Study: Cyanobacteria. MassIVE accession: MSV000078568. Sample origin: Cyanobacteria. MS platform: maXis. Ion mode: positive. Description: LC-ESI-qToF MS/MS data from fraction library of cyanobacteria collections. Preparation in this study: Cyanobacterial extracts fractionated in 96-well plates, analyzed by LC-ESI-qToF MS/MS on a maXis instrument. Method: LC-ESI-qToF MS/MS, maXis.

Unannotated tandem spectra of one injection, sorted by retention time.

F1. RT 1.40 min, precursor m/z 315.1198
313.2093 [100];
313.1694 [32];
312.8481 [31];
309.8564 [30];
297.2365 [32];
273.1428 [35];
272.9646 [30];
270.2818 [32];
256.9578 [40];
240.9868 [72];
238.0849 [29];
237.9357 [35];
235.1492 [31];
235.0546 [28];
208.9566 [32];
180.9787 [28];
178.9501 [50];
151.0659 [36];
145.0201 [38];
142.9926 [35];
131.1068 [34];
129.0550 [28]

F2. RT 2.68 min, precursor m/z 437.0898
434.7681 [100];
432.9484 [72];
401.1370 [80];
376.0183 [73];
371.1411 [100];
369.0049 [73];
363.0331 [93];
357.3509 [75];
325.0413 [75];
320.8891 [72];
315.1259 [88];
310.1680 [77];
300.1529 [73];
294.8600 [88];
251.0551 [87];
250.1227 [73];
249.0789 [75];
234.0791 [80];
186.0887 [70];
185.0234 [95];
177.0870 [83];
163.1082 [88]

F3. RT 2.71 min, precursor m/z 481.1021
479.2768 [58];
479.1922 [100];
467.1470 [60];
467.0911 [56];
439.0318 [63];
431.1037 [60];
420.1011 [64];
403.2204 [60];
395.1412 [64];
368.8291 [56];
336.1421 [60];
289.9090 [68];
279.1242 [81];
262.1160 [59];
255.8359 [77];
251.0395 [62];
211.9862 [75];
207.0863 [71];
190.0843 [60];
152.0434 [58];
125.0577 [68];
119.0908 [75]

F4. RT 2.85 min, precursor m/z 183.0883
166.0133 [7];
165.1350 [7];
165.0873 [12];
164.0728 [7];
158.1388 [8];
157.1407 [10];
156.1378 [100];
151.0486 [8];
145.1066 [7];
141.9583 [11];
141.0005 [7];
136.1212 [10];
129.0413 [7];
128.0846 [7];
124.0915 [9];
123.0782 [7];
122.9877 [9];
121.0982 [7];
105.0723 [10];
102.9999 [7];
97.9967 [8];
97.9690 [10]

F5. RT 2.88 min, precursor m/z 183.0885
167.0406 [7];
164.9175 [7];
164.0702 [7];
163.0651 [7];
161.0687 [6];
157.1431 [20];
156.1385 [100];
152.0704 [7];
151.1124 [6];
140.9510 [9];
139.1071 [7];
139.0067 [6];
137.1075 [8];
136.0768 [6];
129.0731 [7];
128.0712 [6];
123.0843 [9];
115.9669 [7];
101.0061 [7];
100.0783 [8];
97.9716 [8];
95.0835 [8]

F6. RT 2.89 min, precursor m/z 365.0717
363.1767 [100];
349.1967 [23];
347.1872 [28];
345.1997 [16];
345.1514 [22];
331.1926 [19];
327.1549 [25];
319.1576 [17];
289.0772 [26];
285.1544 [20];
265.1804 [19];
251.1222 [24];
249.1446 [17];
247.1281 [18];
229.0846 [32];
228.2338 [18];
195.0954 [23];
183.1567 [18];
183.0784 [18];
181.0885 [17];
165.0548 [19];
149.0631 [19]

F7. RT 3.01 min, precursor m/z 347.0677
345.1669 [100];
345.0479 [33];
337.1204 [40];
330.2065 [32];
313.1823 [50];
299.1951 [37];
296.1667 [31];
284.2443 [35];
283.1683 [33];
262.0836 [33];
183.0849 [31];
173.1238 [32];
172.9955 [33];
159.1147 [49];
155.1093 [42];
152.1150 [32];
151.1123 [34];
149.1312 [31];
133.0654 [57];
129.0639 [31];
119.0885 [35];
95.0834 [35]

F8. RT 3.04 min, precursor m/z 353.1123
351.2146 [62];
351.1767 [100];
336.2531 [21];
334.2048 [31];
315.2089 [24];
315.1329 [18];
285.1239 [16];
276.2083 [19];
275.1239 [18];
221.9893 [26];
210.1184 [16];
209.1244 [15];
187.0793 [16];
170.0339 [16];
163.1158 [27];
151.0804 [16];
150.0361 [21];
145.1015 [23];
133.1042 [16];
119.0863 [16];
118.9452 [18];
109.1085 [17]

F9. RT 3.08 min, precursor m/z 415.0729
413.2491 [9];
413.1972 [100];
400.1876 [11];
397.1921 [17];
369.2382 [9];
357.1994 [11];
353.2039 [9];
352.2905 [8];
339.0893 [9];
335.2212 [10];
334.2075 [16];
331.1922 [8];
270.1450 [17];
268.1299 [8];
256.1333 [11];
175.0590 [8];
171.1145 [8];
151.1148 [15];
114.1291 [19];
111.0860 [8];
101.0441 [8];
100.1096 [10]

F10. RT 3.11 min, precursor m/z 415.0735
413.1946 [100];
412.2346 [32];
412.1753 [26];
357.1964 [35];
353.1647 [28];
337.1133 [26];
335.2211 [39];
317.2152 [31];
299.2125 [28];
271.1570 [26];
270.1520 [23];
257.1365 [28];
256.1315 [96];
217.1204 [38];
217.0871 [25];
193.0812 [28];
174.0926 [54];
146.1101 [22];
131.0817 [22];
121.0708 [23];
114.1276 [57];
100.1136 [29]

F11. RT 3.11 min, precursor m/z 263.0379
261.1306 [100];
247.1824 [63];
244.1413 [45];
230.0835 [56];
226.0922 [50];
212.1485 [51];
205.1934 [47];
202.0908 [44];
201.1301 [50];
198.0683 [47];
187.1517 [46];
181.1119 [61];
170.0323 [44];
169.0580 [46];
152.0802 [43];
137.0982 [47];
122.0956 [49];
122.0758 [46];
118.0722 [55];
117.0645 [45];
109.1023 [60];
91.0558 [45]

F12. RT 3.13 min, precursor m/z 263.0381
261.1325 [100];
250.1413 [19];
249.0789 [20];
247.1367 [30];
235.0362 [21];
229.0334 [25];
225.1297 [20];
219.0807 [21];
218.0734 [21];
206.0937 [25];
202.0908 [20];
190.1048 [23];
177.0606 [19];
175.0775 [26];
173.1343 [24];
163.0092 [23];
151.0390 [21];
147.0811 [21];
123.0445 [20];
118.9583 [21];
117.0710 [20];
109.0649 [19]
